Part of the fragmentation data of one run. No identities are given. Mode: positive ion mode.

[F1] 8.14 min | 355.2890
m/e:
77.0044, 79.0567, 97.0471, 98.0923, 116.0558, 126.1320, 143.0908, 147.0127, 172.1160, 177.9780, 234.0470, 236.0405, 256.1712, 355.2931
Rel. Int.:
16, 14, 12, 10, 36, 16, 11, 11, 49, 13, 12, 15, 13, 100

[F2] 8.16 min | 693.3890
m/e:
83.0154, 98.0369, 111.0466, 112.0537, 127.0405, 142.0639, 155.0729, 156.0788, 171.0686, 200.1054, 243.1278, 259.1193, 589.3232, 693.3895
Rel. Int.:
1, 2, 3, 4, 2, 8, 9, 2, 10, 2, 6, 4, 1, 100

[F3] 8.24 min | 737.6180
m/e:
116.0746, 140.1112, 185.1329, 199.0980, 203.1442, 229.1240, 287.1522, 303.1499, 352.2912, 353.2902, 421.3481, 439.3599, 440.3630, 737.6123
Rel. Int.:
16, 54, 47, 18, 18, 9, 11, 8, 54, 10, 9, 100, 19, 38

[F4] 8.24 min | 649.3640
m/e:
98.0376, 111.0463, 112.0532, 127.0422, 142.0643, 156.0799, 186.0896, 199.1001, 215.0959, 413.1985, 453.2349, 529.2537, 545.2986, 649.3621
Rel. Int.:
4, 13, 3, 10, 4, 9, 3, 5, 5, 2, 3, 2, 4, 100

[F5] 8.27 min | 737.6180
m/e:
116.0750, 139.1253, 140.1111, 185.1340, 186.1359, 199.0972, 203.1436, 352.2903, 353.2928, 403.3405, 421.3478, 439.3641, 440.3603, 737.6201
Rel. Int.:
62, 6, 55, 54, 6, 12, 39, 54, 12, 6, 13, 100, 16, 26

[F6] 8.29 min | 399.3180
m/e:
79.0574, 82.0735, 129.0808, 152.0692, 166.0627, 167.1239, 217.1079, 225.1477, 229.9661, 264.2762, 265.2736, 370.2577, 388.3848, 399.3197
Rel. Int.:
3, 3, 2, 2, 2, 2, 2, 3, 2, 10, 2, 2, 2, 100

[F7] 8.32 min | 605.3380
m/e:
112.0542, 142.0652, 171.0685, 337.1652, 367.1717, 409.2017, 413.1971, 414.1959, 428.2154, 429.2279, 485.2430, 500.2692, 501.2715, 605.3380
Rel. Int.:
6, 7, 8, 3, 4, 5, 12, 4, 11, 4, 5, 4, 8, 100

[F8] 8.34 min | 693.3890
m/e:
111.0432, 112.0536, 127.0432, 142.0645, 155.0730, 171.0562, 171.0683, 199.1008, 243.1290, 292.1476, 351.1909, 433.3537, 497.2606, 693.3896
Rel. Int.:
4, 9, 3, 12, 20, 2, 7, 6, 7, 3, 2, 3, 3, 100

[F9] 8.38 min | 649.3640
m/e:
95.0478, 98.0360, 111.0463, 127.0405, 139.0808, 156.0806, 171.0691, 186.0939, 199.1021, 215.0933, 293.8559, 413.1952, 428.2258, 649.3621
Rel. Int.:
3, 6, 12, 11, 2, 7, 3, 3, 7, 5, 2, 3, 4, 100

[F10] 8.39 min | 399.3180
m/e:
79.0589, 82.0781, 92.0630, 109.1015, 119.9884, 124.1173, 130.0677, 184.0633, 192.9622, 217.1138, 250.9997, 281.0610, 316.0943, 399.3177
Rel. Int.:
2, 2, 2, 2, 2, 2, 13, 3, 4, 2, 4, 2, 2, 100

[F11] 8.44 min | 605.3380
m/e:
112.0575, 127.0409, 142.0641, 171.0634, 199.1006, 367.1722, 395.2005, 409.2109, 411.2059, 413.2028, 428.2242, 485.2408, 501.2709, 605.3346
Rel. Int.:
4, 3, 3, 3, 5, 6, 4, 3, 2, 4, 4, 14, 3, 100

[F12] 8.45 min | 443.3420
m/e:
105.0788, 119.0867, 120.0979, 142.0833, 146.1116, 183.1232, 195.1204, 207.1250, 221.1333, 246.1262, 261.1385, 303.2245, 342.1917, 443.3441
Rel. Int.:
4, 3, 4, 4, 4, 4, 2, 3, 3, 3, 3, 2, 4, 100

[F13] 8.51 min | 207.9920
m/e:
65.0402, 78.0320, 78.9880, 84.9668, 102.0371, 105.0134, 105.9988, 108.0088, 109.0155, 120.0499, 128.0659, 140.9937, 146.0637, 147.0688
Rel. Int.:
7, 7, 100, 11, 6, 16, 6, 13, 21, 18, 9, 9, 58, 19

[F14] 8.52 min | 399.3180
m/e:
88.0815, 122.1100, 128.1143, 136.0652, 140.9857, 168.9875, 183.0579, 184.0683, 197.9189, 218.8678, 278.2982, 283.2741, 285.9167, 399.3155
Rel. Int.:
6, 4, 4, 4, 6, 5, 14, 5, 4, 6, 5, 5, 4, 100

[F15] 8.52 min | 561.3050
m/e:
98.0723, 127.0389, 337.1581, 351.1651, 365.1933, 367.1743, 413.1935, 428.2216, 429.2225, 430.2213, 441.2253, 456.2428, 458.2534, 561.3099
Rel. Int.:
7, 9, 9, 7, 7, 16, 16, 34, 11, 9, 6, 7, 15, 100

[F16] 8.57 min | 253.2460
m/e:
70.0299, 78.0458, 80.9838, 93.0758, 98.0626, 99.0700, 100.0820, 105.0766, 141.9031, 148.9248, 152.9256, 172.1268, 182.1170, 187.1040
Rel. Int.:
6, 6, 6, 13, 100, 16, 8, 8, 27, 8, 8, 7, 7, 8

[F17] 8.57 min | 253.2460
m/e:
95.0641, 98.0621, 100.0772, 102.0918, 107.0666, 116.0601, 126.9023, 144.9899, 148.9299, 197.1363, 208.1208, 210.2401, 220.9167
Rel. Int.:
4, 100, 4, 13, 5, 5, 10, 4, 4, 6, 6, 4, 13

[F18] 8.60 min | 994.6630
m/e:
86.1005, 199.1863, 201.1303, 227.1822, 245.1903, 310.2071, 311.2060, 328.2006, 328.2227, 342.2120, 423.2941, 441.2933, 554.3914, 685.4605
Rel. Int.:
26, 49, 47, 78, 23, 62, 31, 44, 49, 29, 36, 100, 31, 22

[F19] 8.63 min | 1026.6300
m/e:
201.1299, 217.1414, 229.1237, 245.1374, 296.2226, 324.2217, 328.1921, 342.2264, 360.1674, 455.2642, 459.2394, 473.2734, 586.3585, 703.4238
Rel. Int.:
44, 100, 33, 71, 21, 63, 36, 76, 28, 27, 45, 36, 20, 27

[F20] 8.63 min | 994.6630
m/e:
86.1005, 199.1883, 227.1817, 229.1280, 310.2076, 311.2043, 328.1794, 328.2184, 342.2067, 395.2840, 423.2897, 441.2995, 455.2956, 554.3807
Rel. Int.:
33, 51, 57, 20, 57, 21, 20, 62, 31, 17, 20, 100, 19, 30

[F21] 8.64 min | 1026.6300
m/e:
86.1000, 172.1186, 185.1721, 201.1281, 217.1430, 245.1376, 324.2241, 328.1931, 342.2314, 413.2309, 455.2724, 455.3204, 459.2380, 703.4252
Rel. Int.:
51, 22, 23, 40, 77, 78, 100, 51, 75, 25, 25, 23, 46, 24

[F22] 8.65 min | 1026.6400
m/e:
86.0982, 201.1281, 217.1409, 229.1235, 245.1375, 245.1978, 306.2175, 324.2260, 328.1923, 342.2305, 455.2690, 455.3159, 459.2450, 473.2828
Rel. Int.:
21, 30, 100, 24, 51, 21, 24, 94, 62, 85, 40, 39, 28, 53

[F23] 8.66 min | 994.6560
m/e:
86.1006, 201.1290, 227.1800, 310.2114, 328.1958, 328.2274, 342.2102, 409.4647, 423.2878, 441.2904, 442.2860, 518.3640, 554.3892, 685.4553
Rel. Int.:
27, 43, 46, 73, 96, 47, 26, 30, 57, 100, 40, 25, 67, 32

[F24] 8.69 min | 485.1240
m/e:
133.0616, 203.1568, 219.1799, 220.1797, 227.9620, 228.0312, 315.2718, 317.1120, 324.2157, 347.8253, 367.4195, 429.3283, 440.3385, 485.1193
Rel. Int.:
3, 2, 16, 2, 12, 3, 2, 3, 3, 3, 3, 4, 3, 100

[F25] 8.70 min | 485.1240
m/e:
132.0508, 149.0949, 161.1011, 167.9524, 175.0361, 175.1545, 203.1499, 219.1809, 227.9617, 416.3223, 454.4169, 457.2431, 475.1252, 485.1250
Rel. Int.:
5, 2, 3, 2, 2, 2, 3, 17, 4, 2, 2, 2, 2, 100

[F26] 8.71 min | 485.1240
m/e:
122.9378, 175.0664, 221.1274, 226.0419, 227.9527, 283.0582, 285.1520, 300.1981, 385.2602, 409.8047, 437.1828, 443.3360, 478.8594, 485.1219
Rel. Int.:
1, 2, 1, 1, 1, 2, 2, 1, 1, 2, 1, 2, 2, 100

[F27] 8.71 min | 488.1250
m/e:
72.0464, 132.0502, 136.0729, 145.1085, 166.0556, 219.1823, 221.1723, 222.9859, 229.9586, 234.0475, 265.0754, 266.9721, 383.1537, 388.1402
Rel. Int.:
53, 37, 44, 44, 37, 100, 40, 55, 72, 44, 40, 59, 97, 68

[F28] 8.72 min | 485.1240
m/e:
93.0762, 154.0811, 166.0918, 173.1385, 208.1170, 219.1776, 307.2071, 315.2652, 365.1400, 388.9735, 413.3070, 416.8253, 443.2496, 485.1225
Rel. Int.:
3, 2, 2, 4, 2, 3, 2, 2, 2, 2, 2, 3, 3, 100

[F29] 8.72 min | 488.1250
m/e:
115.0557, 130.0715, 137.0065, 156.1814, 175.1119, 215.0296, 219.1820, 278.1943, 286.2055, 301.1051, 302.9083, 302.9969, 306.0201, 406.1129
Rel. Int.:
38, 62, 43, 41, 79, 61, 96, 100, 49, 61, 65, 48, 82, 87

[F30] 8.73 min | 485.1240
m/e:
132.0536, 137.0665, 149.1280, 191.1241, 215.1180, 221.0628, 296.0589, 328.1515, 345.6557, 408.2731, 430.3247, 477.5189, 477.7260, 485.1207
Rel. Int.:
2, 1, 2, 1, 1, 4, 2, 2, 1, 2, 1, 2, 2, 100

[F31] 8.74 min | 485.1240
m/e:
72.0843, 111.0530, 143.0888, 167.0778, 181.1759, 186.1283, 187.9951, 210.1539, 252.2403, 282.2849, 306.1510, 369.0443, 443.2255, 485.1232
Rel. Int.:
3, 3, 7, 3, 3, 4, 3, 4, 3, 3, 4, 4, 9, 100

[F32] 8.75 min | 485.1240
m/e:
81.0371, 81.0750, 109.1012, 147.0124, 154.1131, 162.0957, 176.1464, 198.1117, 225.0629, 252.1373, 265.0714, 273.1470, 301.1925, 485.1194
Rel. Int.:
11, 14, 11, 11, 10, 9, 13, 11, 12, 11, 13, 10, 18, 100

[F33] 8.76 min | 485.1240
m/e:
84.0521, 95.0926, 125.0005, 132.9667, 157.0731, 163.1587, 193.0918, 228.1831, 247.1685, 263.0715, 302.1727, 306.1784, 402.3099, 485.1221
Rel. Int.:
5, 5, 5, 6, 14, 5, 6, 5, 5, 6, 10, 8, 5, 100

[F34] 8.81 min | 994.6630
m/e:
86.1001, 199.1849, 201.1271, 227.1808, 229.1229, 310.2074, 328.2106, 342.2070, 395.2770, 423.2923, 441.2949, 442.2947, 554.3830, 685.4645
Rel. Int.:
25, 50, 36, 49, 30, 60, 93, 18, 24, 41, 100, 19, 28, 24

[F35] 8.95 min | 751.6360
m/e:
70.0680, 116.0751, 140.1119, 141.1172, 185.1333, 203.1435, 229.1246, 352.2930, 353.2963, 421.3565, 439.3640, 440.3661, 457.3773, 751.6339
Rel. Int.:
4, 48, 51, 5, 49, 35, 6, 52, 8, 6, 100, 15, 10, 27

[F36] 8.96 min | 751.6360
m/e:
70.0694, 116.0750, 140.1113, 185.1342, 186.1342, 203.1470, 352.2923, 353.2893, 403.3403, 421.3549, 439.3637, 440.3644, 457.3743, 751.6395
Rel. Int.:
6, 55, 61, 63, 6, 22, 67, 10, 6, 12, 100, 21, 10, 40

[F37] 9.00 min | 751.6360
m/e:
116.0753, 140.1117, 185.1341, 186.1358, 203.1444, 229.1261, 352.2930, 353.2980, 403.3457, 421.3473, 439.3625, 440.3674, 457.3703, 751.6328
Rel. Int.:
48, 53, 52, 7, 29, 10, 62, 9, 5, 10, 100, 22, 8, 38

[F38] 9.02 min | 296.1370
m/e:
105.0360, 115.0570, 141.0735, 151.0587, 197.0662, 199.0421, 224.0769, 225.0602, 226.0600, 239.0617, 252.0721, 266.0907, 267.0924, 296.1350
Rel. Int.:
18, 23, 29, 14, 33, 17, 18, 26, 15, 15, 100, 24, 25, 27

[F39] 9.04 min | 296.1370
m/e:
115.0588, 141.0741, 168.0620, 194.0757, 195.0841, 197.0670, 210.0978, 224.0744, 225.0632, 226.0503, 252.0736, 266.0892, 267.0957, 296.1327
Rel. Int.:
15, 19, 10, 11, 14, 19, 11, 15, 37, 25, 100, 17, 37, 22

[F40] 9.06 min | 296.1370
m/e:
141.0768, 152.0687, 168.0867, 196.0786, 197.0626, 224.0727, 225.0566, 226.0609, 227.0630, 250.0978, 252.0693, 253.0690, 266.0904, 281.1049
Rel. Int.:
29, 24, 23, 26, 52, 19, 59, 32, 17, 19, 100, 16, 33, 15

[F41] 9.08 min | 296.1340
m/e:
95.0909, 115.0533, 121.0672, 141.0752, 152.0683, 169.0708, 181.0709, 210.0954, 248.0787, 252.0744, 252.1721, 253.0755, 256.2670, 277.1156
Rel. Int.:
42, 54, 37, 100, 36, 44, 53, 41, 41, 67, 75, 36, 46, 33

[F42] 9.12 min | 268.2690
m/e:
69.0712, 77.0443, 84.0844, 86.1002, 139.9626, 140.1166, 142.1267, 175.1636, 268.2705
Rel. Int.:
2, 2, 7, 92, 2, 4, 10, 2, 100

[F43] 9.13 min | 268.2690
m/e:
69.0720, 84.0826, 85.0530, 86.0997, 91.0546, 112.0772, 142.1279, 156.1414, 268.2698
Rel. Int.:
4, 5, 2, 83, 2, 2, 4, 2, 100

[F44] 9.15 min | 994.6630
m/e:
86.0993, 185.1693, 201.1270, 213.1657, 227.1798, 229.1223, 324.2239, 328.1969, 342.2347, 360.2271, 423.2890, 441.3011, 455.3200, 737.4901
Rel. Int.:
52, 41, 47, 100, 30, 24, 53, 67, 80, 23, 46, 39, 23, 30

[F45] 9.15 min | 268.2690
m/e:
69.0739, 84.0841, 86.1002, 112.0793, 140.1052, 142.1267, 156.1417, 170.1592, 198.1920, 268.2714
Rel. Int.:
3, 5, 100, 4, 3, 3, 3, 2, 2, 100

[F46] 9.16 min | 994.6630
m/e:
86.0998, 185.1693, 201.1293, 213.1637, 229.1212, 281.2246, 324.2206, 328.1964, 342.2355, 423.2980, 427.2585, 441.2737, 441.3024, 554.3829
Rel. Int.:
50, 41, 59, 100, 66, 32, 97, 63, 76, 33, 62, 33, 80, 34

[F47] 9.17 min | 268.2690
m/e:
69.0733, 84.0854, 86.1000, 87.1029, 112.0797, 140.1114, 142.1253, 156.1423, 268.2701
Rel. Int.:
2, 2, 91, 5, 2, 3, 4, 3, 100

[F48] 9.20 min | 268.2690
m/e:
84.0857, 85.8917, 86.1006, 87.1028, 140.1149, 142.1281, 149.9987, 156.1450, 268.2715
Rel. Int.:
5, 2, 95, 3, 3, 4, 3, 4, 100

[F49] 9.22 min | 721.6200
m/e:
70.0691, 116.0753, 140.1093, 185.1333, 203.1433, 308.2937, 352.2917, 353.2937, 370.2991, 421.3501, 439.3641, 440.3637, 457.3715, 721.6221
Rel. Int.:
11, 61, 61, 100, 16, 9, 37, 13, 9, 12, 53, 32, 32, 13

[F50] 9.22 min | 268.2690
m/e:
81.0744, 84.0859, 86.0988, 87.1031, 98.1047, 112.0775, 115.0555, 126.0957, 140.1098, 155.0881, 156.1382, 156.1492, 170.1609, 268.2690
Rel. Int.:
3, 2, 83, 5, 3, 3, 2, 3, 4, 2, 3, 3, 4, 100

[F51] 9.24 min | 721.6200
m/e:
116.0746, 139.1270, 140.1112, 185.1346, 186.1355, 203.1437, 211.1160, 352.2900, 353.2902, 421.3472, 439.3622, 440.3681, 457.3757, 458.3771
Rel. Int.:
65, 7, 100, 76, 8, 22, 8, 45, 10, 22, 51, 25, 29, 8

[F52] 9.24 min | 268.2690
m/e:
69.0720, 71.0897, 80.0558, 84.0824, 86.1001, 142.1300, 158.0266, 178.0767, 202.0904, 211.0230, 226.0803, 229.1476, 256.0839, 268.2722
Rel. Int.:
4, 20, 3, 9, 82, 8, 4, 4, 5, 4, 4, 5, 5, 100

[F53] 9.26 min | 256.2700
m/e:
67.0593, 71.0907, 81.0753, 87.0729, 91.0587, 93.0714, 100.0812, 116.1092, 136.0797, 182.1229, 201.2162, 224.9781, 228.0975, 256.2690
Rel. Int.:
8, 7, 12, 7, 6, 6, 14, 14, 6, 5, 7, 9, 6, 100

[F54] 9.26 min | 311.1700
m/e:
77.0436, 91.0573, 92.0311, 105.0733, 107.0532, 118.0820, 133.1043, 135.0482, 136.0529, 146.0777, 161.1015, 162.1041
Rel. Int.:
2, 5, 3, 12, 10, 10, 4, 62, 3, 15, 100, 11

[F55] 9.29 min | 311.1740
m/e:
77.0417, 91.0577, 92.0286, 105.0740, 107.0527, 117.0737, 118.0818, 133.1053, 135.0484, 136.0508, 146.0772, 161.1012, 162.1047
Rel. Int.:
6, 5, 2, 9, 6, 2, 11, 4, 72, 4, 17, 100, 11

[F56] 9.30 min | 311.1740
m/e:
77.0419, 91.0576, 92.0287, 105.0732, 107.0526, 117.0744, 118.0812, 133.1049, 135.0483, 136.0522, 146.0769, 161.1009, 162.1043
Rel. Int.:
6, 8, 3, 12, 7, 2, 12, 6, 71, 6, 17, 100, 9

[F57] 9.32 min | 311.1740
m/e:
77.0426, 91.0576, 92.0299, 105.0734, 107.0529, 118.0815, 133.1060, 135.0484, 136.0516, 146.0773, 147.0810, 161.1008, 162.1042
Rel. Int.:
5, 7, 3, 11, 6, 11, 5, 69, 4, 18, 3, 100, 11

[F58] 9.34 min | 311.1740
m/e:
77.0427, 91.0578, 92.0290, 105.0362, 105.0734, 107.0533, 117.0741, 118.0815, 133.1048, 135.0486, 136.0520, 146.0770, 161.1012, 162.1042
Rel. Int.:
5, 7, 2, 2, 10, 6, 3, 11, 4, 66, 5, 17, 100, 9

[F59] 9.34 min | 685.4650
m/e:
86.1010, 154.1588, 183.1163, 185.1692, 199.1851, 200.1855, 201.1260, 227.1793, 228.1914, 229.1288, 268.2545, 328.1964, 395.2763, 441.2795
Rel. Int.:
64, 8, 14, 17, 100, 11, 44, 95, 7, 10, 8, 32, 11, 9

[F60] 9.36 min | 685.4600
m/e:
86.1009, 183.1157, 185.1705, 199.1845, 200.1921, 201.1290, 215.1080, 227.1818, 228.1865, 229.1207, 229.2614, 245.1911, 328.1837, 413.2864
Rel. Int.:
83, 23, 17, 100, 13, 83, 16, 79, 15, 25, 8, 10, 11, 9

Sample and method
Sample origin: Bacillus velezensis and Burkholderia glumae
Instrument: Xevo G2 Q-Tof
Preparation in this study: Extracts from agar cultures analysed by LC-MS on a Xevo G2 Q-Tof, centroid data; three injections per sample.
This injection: treatment: co-culture with B. glumae; setting: interaction zone
Data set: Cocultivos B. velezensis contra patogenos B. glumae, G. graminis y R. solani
